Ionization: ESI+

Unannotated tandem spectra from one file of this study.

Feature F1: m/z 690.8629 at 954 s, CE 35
│ mz │ height │
│ 476.249 │ 0.11 │
│ 476.584 │ 0.08 │
│ 504.789 │ 0.08 │
│ 519.264 │ 0.10 │
│ 519.598 │ 0.07 │
│ 646.675 │ 0.10 │
│ 646.844 │ 0.13 │
│ 647.012 │ 0.13 │
│ 647.181 │ 0.14 │
│ 647.348 │ 0.09 │
│ 651.332 │ 0.14 │
│ 651.667 │ 0.15 │
│ 652.002 │ 0.10 │
│ 657.175 │ 0.30 │
│ 657.342 │ 0.65 │
│ 657.510 │ 0.94 │
│ 657.678 │ 1.00 │
│ 657.846 │ 0.77 │
│ 658.014 │ 0.51 │
│ 658.182 │ 0.26 │
│ 658.349 │ 0.12 │
│ 659.010 │ 0.06 │
│ 659.344 │ 0.07 │
│ 663.349 │ 0.16 │
│ 663.599 │ 0.21 │
│ 663.850 │ 0.22 │
│ 664.101 │ 0.11 │
│ 669.348 │ 0.06 │
│ 676.189 │ 0.07 │
│ 676.357 │ 0.08 │
│ 677.694 │ 0.06 │
│ 680.196 │ 0.27 │
│ 680.363 │ 0.57 │
│ 680.530 │ 0.66 │
│ 680.696 │ 0.50 │
│ 680.864 │ 0.31 │

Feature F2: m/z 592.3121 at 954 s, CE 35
│ mz │ height │
│ 201.087 │ 0.88 │
│ 242.150 │ 0.05 │
│ 314.171 │ 0.07 │
│ 476.249 │ 0.56 │
│ 476.584 │ 0.38 │
│ 476.918 │ 0.14 │
│ 488.751 │ 0.13 │
│ 489.001 │ 0.15 │
│ 489.251 │ 0.08 │
│ 519.263 │ 0.39 │
│ 519.598 │ 0.23 │
│ 519.933 │ 0.06 │
│ 558.433 │ 0.12 │
│ 558.574 │ 0.05 │
│ 558.719 │ 0.09 │
│ 558.862 │ 0.08 │
│ 561.148 │ 0.04 │
│ 563.437 │ 0.22 │
│ 563.580 │ 0.37 │
│ 563.723 │ 0.87 │
│ 563.869 │ 1.00 │
│ 564.013 │ 0.66 │
│ 564.157 │ 0.54 │
│ 564.300 │ 0.24 │
│ 578.166 │ 0.05 │
│ 578.309 │ 0.14 │
│ 578.451 │ 0.14 │
│ 578.738 │ 0.06 │
│ 579.734 │ 0.16 │
│ 579.877 │ 0.16 │
│ 580.021 │ 0.08 │
│ 581.025 │ 0.10 │
│ 583.312 │ 0.19 │
│ 583.456 │ 0.20 │
│ 583.600 │ 0.05 │

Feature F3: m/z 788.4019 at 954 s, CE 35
│ mz │ height │
│ 437.181 │ 0.08 │
│ 481.716 │ 0.27 │
│ 482.218 │ 0.13 │
│ 612.838 │ 0.11 │
│ 663.692 │ 0.10 │
│ 664.026 │ 0.09 │
│ 681.368 │ 0.17 │
│ 681.869 │ 0.11 │
│ 688.290 │ 0.20 │
│ 695.379 │ 0.18 │
│ 695.714 │ 0.24 │
│ 696.048 │ 0.14 │
│ 701.384 │ 0.26 │
│ 701.717 │ 0.26 │
│ 702.051 │ 0.16 │
│ 724.391 │ 0.08 │
│ 724.724 │ 0.10 │
│ 730.394 │ 0.40 │
│ 730.728 │ 0.46 │
│ 731.062 │ 0.30 │
│ 731.396 │ 0.11 │
│ 738.381 │ 0.14 │
│ 738.632 │ 0.24 │
│ 738.883 │ 0.19 │
│ 739.134 │ 0.12 │
│ 745.889 │ 0.12 │
│ 746.390 │ 0.10 │
│ 752.288 │ 0.51 │
│ 753.291 │ 0.17 │
│ 768.150 │ 0.14 │
│ 768.400 │ 0.12 │
│ 772.402 │ 0.61 │
│ 772.653 │ 1.00 │
│ 772.903 │ 0.80 │
│ 773.154 │ 0.49 │
│ 773.404 │ 0.21 │

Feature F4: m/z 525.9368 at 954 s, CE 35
│ mz │ height │
│ 170.045 │ 0.08 │
│ 173.092 │ 0.11 │
│ 187.071 │ 0.21 │
│ 201.087 │ 0.18 │
│ 284.116 │ 0.06 │
│ 290.146 │ 0.26 │
│ 307.133 │ 0.13 │
│ 339.132 │ 0.22 │
│ 348.137 │ 0.20 │
│ 359.139 │ 0.14 │
│ 368.144 │ 0.17 │
│ 377.149 │ 0.25 │
│ 437.181 │ 1.00 │
│ 438.184 │ 0.19 │
│ 452.451 │ 0.80 │
│ 452.651 │ 0.97 │
│ 452.852 │ 0.64 │
│ 453.052 │ 0.30 │
│ 453.253 │ 0.08 │
│ 454.448 │ 0.08 │
│ 458.050 │ 0.14 │
│ 458.250 │ 0.18 │
│ 458.451 │ 0.11 │
│ 475.068 │ 0.10 │
│ 475.268 │ 0.11 │
│ 475.469 │ 0.08 │
│ 492.071 │ 0.18 │
│ 492.271 │ 0.26 │
│ 492.472 │ 0.17 │
│ 492.673 │ 0.10 │
│ 514.477 │ 0.08 │
│ 515.438 │ 0.17 │
│ 515.604 │ 0.13 │
│ 515.770 │ 0.09 │
│ 516.275 │ 0.13 │
│ 516.774 │ 0.19 │

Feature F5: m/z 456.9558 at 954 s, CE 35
│ mz │ height │
│ 227.113 │ 0.06 │
│ 244.139 │ 0.10 │
│ 263.138 │ 1.00 │
│ 264.142 │ 0.14 │
│ 301.146 │ 0.05 │
│ 313.161 │ 0.05 │
│ 337.138 │ 0.50 │
│ 350.145 │ 0.09 │
│ 352.162 │ 0.05 │
│ 353.171 │ 0.11 │
│ 364.831 │ 0.14 │
│ 365.165 │ 0.06 │
│ 368.158 │ 0.09 │
│ 372.199 │ 0.32 │
│ 374.162 │ 0.26 │
│ 379.677 │ 0.25 │
│ 380.178 │ 0.09 │
│ 386.171 │ 0.20 │
│ 386.672 │ 0.07 │
│ 397.841 │ 0.21 │
│ 398.175 │ 0.15 │
│ 407.180 │ 0.09 │
│ 415.936 │ 0.05 │
│ 420.188 │ 0.25 │
│ 420.439 │ 0.23 │
│ 420.690 │ 0.12 │
│ 421.700 │ 0.14 │
│ 421.854 │ 0.05 │
│ 422.202 │ 0.07 │
│ 442.716 │ 0.40 │
│ 443.219 │ 0.18 │
│ 445.454 │ 0.27 │
│ 445.705 │ 0.29 │
│ 445.955 │ 0.13 │
│ 446.206 │ 0.09 │
│ 449.524 │ 0.06 │

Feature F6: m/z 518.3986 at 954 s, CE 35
│ mz │ height │
│ 173.092 │ 0.58 │
│ 201.087 │ 0.95 │
│ 314.172 │ 0.11 │
│ 451.887 │ 0.21 │
│ 459.249 │ 1.00 │
│ 460.251 │ 0.15 │
│ 491.928 │ 0.10 │
│ 493.258 │ 0.08 │
│ 493.509 │ 0.18 │
│ 496.512 │ 0.12 │
│ 497.932 │ 0.51 │
│ 498.266 │ 0.15 │
│ 500.483 │ 0.40 │
│ 510.397 │ 0.22 │
│ 510.522 │ 0.41 │
│ 510.773 │ 0.15 │

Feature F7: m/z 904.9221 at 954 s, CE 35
│ mz │ height │
│ 382.186 │ 0.03 │
│ 400.197 │ 0.03 │
│ 623.793 │ 0.09 │
│ 624.295 │ 0.04 │
│ 656.301 │ 0.12 │
│ 657.304 │ 0.04 │
│ 674.805 │ 0.08 │
│ 675.306 │ 0.07 │
│ 688.802 │ 0.20 │
│ 689.304 │ 0.13 │
│ 689.804 │ 0.04 │
│ 705.326 │ 0.21 │
│ 705.827 │ 0.14 │
│ 706.329 │ 0.04 │
│ 742.831 │ 0.11 │
│ 743.332 │ 0.06 │
│ 751.350 │ 0.03 │
│ 755.367 │ 0.04 │
│ 759.858 │ 0.37 │
│ 760.359 │ 0.28 │
│ 760.860 │ 0.08 │
│ 764.850 │ 0.11 │
│ 765.351 │ 0.10 │
│ 773.855 │ 1.00 │
│ 774.356 │ 0.75 │
│ 774.856 │ 0.24 │
│ 810.862 │ 0.06 │
│ 811.364 │ 0.06 │
│ 819.868 │ 0.90 │
│ 820.370 │ 0.74 │
│ 820.870 │ 0.26 │
│ 822.381 │ 0.04 │
│ 822.884 │ 0.04 │
│ 842.393 │ 0.22 │
│ 843.396 │ 0.09 │
│ 895.915 │ 0.06 │

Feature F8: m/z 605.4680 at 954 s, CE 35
│ mz │ height │
│ 247.129 │ 0.12 │
│ 513.783 │ 0.19 │
│ 514.285 │ 0.11 │
│ 519.077 │ 0.10 │
│ 524.475 │ 0.18 │
│ 524.675 │ 0.25 │
│ 524.876 │ 0.18 │
│ 541.694 │ 0.09 │
│ 541.894 │ 0.09 │
│ 547.092 │ 0.23 │
│ 547.292 │ 0.33 │
│ 547.492 │ 0.26 │
│ 547.693 │ 0.16 │
│ 560.972 │ 0.37 │
│ 561.307 │ 0.37 │
│ 561.641 │ 0.17 │
│ 564.498 │ 0.08 │
│ 564.698 │ 0.17 │
│ 564.898 │ 0.11 │
│ 566.595 │ 0.07 │
│ 570.451 │ 0.09 │
│ 570.594 │ 0.10 │
│ 570.738 │ 0.09 │
│ 577.704 │ 0.08 │
│ 581.307 │ 0.09 │
│ 581.506 │ 0.09 │
│ 584.311 │ 0.08 │
│ 584.455 │ 0.12 │
│ 584.598 │ 0.10 │
│ 586.741 │ 0.35 │
│ 586.884 │ 0.93 │
│ 587.027 │ 1.00 │
│ 587.169 │ 0.81 │
│ 587.313 │ 0.53 │
│ 587.455 │ 0.24 │
│ 587.599 │ 0.13 │

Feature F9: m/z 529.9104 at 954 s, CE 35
│ mz │ height │
│ 211.119 │ 0.17 │
│ 228.146 │ 0.20 │
│ 247.129 │ 0.11 │
│ 341.230 │ 0.19 │
│ 342.858 │ 0.05 │
│ 343.192 │ 0.03 │
│ 470.272 │ 0.29 │
│ 511.523 │ 0.09 │
│ 513.526 │ 0.04 │
│ 513.776 │ 0.38 │
│ 513.900 │ 0.34 │
│ 514.026 │ 0.10 │
│ 517.782 │ 0.05 │
│ 519.658 │ 0.20 │
│ 519.782 │ 0.49 │
│ 519.908 │ 0.63 │
│ 520.033 │ 0.46 │
│ 520.159 │ 0.20 │
│ 520.284 │ 0.18 │
│ 520.410 │ 0.03 │
│ 521.270 │ 0.03 │
│ 521.908 │ 0.47 │
│ 522.033 │ 0.85 │
│ 522.159 │ 1.00 │
│ 522.284 │ 0.66 │
│ 522.410 │ 0.37 │
│ 522.536 │ 0.12 │

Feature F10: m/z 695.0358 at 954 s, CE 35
│ mz │ height │
│ 459.718 │ 0.16 │
│ 460.220 │ 0.07 │
│ 492.302 │ 0.05 │
│ 497.295 │ 0.03 │
│ 506.300 │ 0.11 │
│ 506.801 │ 0.07 │
│ 510.229 │ 0.07 │
│ 536.756 │ 1.00 │
│ 537.257 │ 0.58 │
│ 537.758 │ 0.16 │
│ 574.332 │ 0.03 │
│ 583.337 │ 0.06 │
│ 583.839 │ 0.04 │
│ 593.298 │ 0.04 │
│ 609.299 │ 0.03 │
│ 621.808 │ 0.04 │
│ 622.310 │ 0.03 │
│ 643.339 │ 0.03 │

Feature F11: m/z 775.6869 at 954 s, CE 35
│ mz │ height │
│ 263.137 │ 0.15 │
│ 621.287 │ 0.14 │
│ 622.294 │ 0.11 │
│ 655.387 │ 0.35 │
│ 656.389 │ 0.11 │
│ 669.311 │ 0.14 │
│ 669.645 │ 0.15 │
│ 678.978 │ 0.20 │
│ 679.313 │ 0.38 │
│ 679.647 │ 0.33 │
│ 679.982 │ 0.18 │
│ 688.312 │ 0.16 │
│ 688.644 │ 0.14 │
│ 688.977 │ 0.16 │
│ 705.333 │ 0.24 │
│ 711.330 │ 0.23 │
│ 711.664 │ 0.33 │
│ 711.998 │ 0.21 │
│ 736.022 │ 0.12 │
│ 736.357 │ 0.16 │
│ 742.336 │ 0.12 │
│ 750.685 │ 0.71 │
│ 751.019 │ 1.00 │
│ 751.353 │ 0.62 │
│ 751.687 │ 0.28 │
│ 754.684 │ 0.11 │
│ 755.018 │ 0.14 │
│ 759.679 │ 0.12 │
│ 760.015 │ 0.12 │
│ 760.353 │ 0.11 │
│ 760.688 │ 0.64 │
│ 761.022 │ 0.81 │
│ 761.357 │ 0.47 │
│ 761.691 │ 0.22 │
│ 765.348 │ 0.49 │
│ 765.682 │ 0.34 │

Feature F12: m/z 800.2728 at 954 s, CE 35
│ mz │ height │
│ 445.252 │ 0.15 │
│ 446.255 │ 0.03 │
│ 556.284 │ 0.04 │
│ 574.295 │ 0.11 │
│ 645.331 │ 0.16 │
│ 646.335 │ 0.06 │
│ 649.753 │ 0.14 │
│ 650.255 │ 0.11 │
│ 650.757 │ 0.04 │
│ 658.758 │ 0.26 │
│ 659.260 │ 0.26 │
│ 659.761 │ 0.10 │
│ 660.262 │ 0.15 │
│ 694.058 │ 0.03 │
│ 711.276 │ 0.04 │
│ 719.782 │ 0.11 │
│ 720.284 │ 0.11 │
│ 720.783 │ 0.05 │
│ 728.787 │ 0.22 │
│ 729.290 │ 0.17 │
│ 729.792 │ 0.07 │
│ 732.773 │ 0.08 │
│ 733.271 │ 0.12 │
│ 733.772 │ 0.06 │
│ 741.777 │ 0.38 │
│ 742.279 │ 0.41 │
│ 742.779 │ 0.24 │
│ 743.279 │ 0.08 │
│ 750.782 │ 0.78 │
│ 751.284 │ 1.00 │
│ 751.786 │ 0.48 │
│ 752.287 │ 0.16 │
│ 758.416 │ 0.08 │
│ 781.759 │ 0.12 │
│ 782.261 │ 0.09 │
│ 782.762 │ 0.06 │
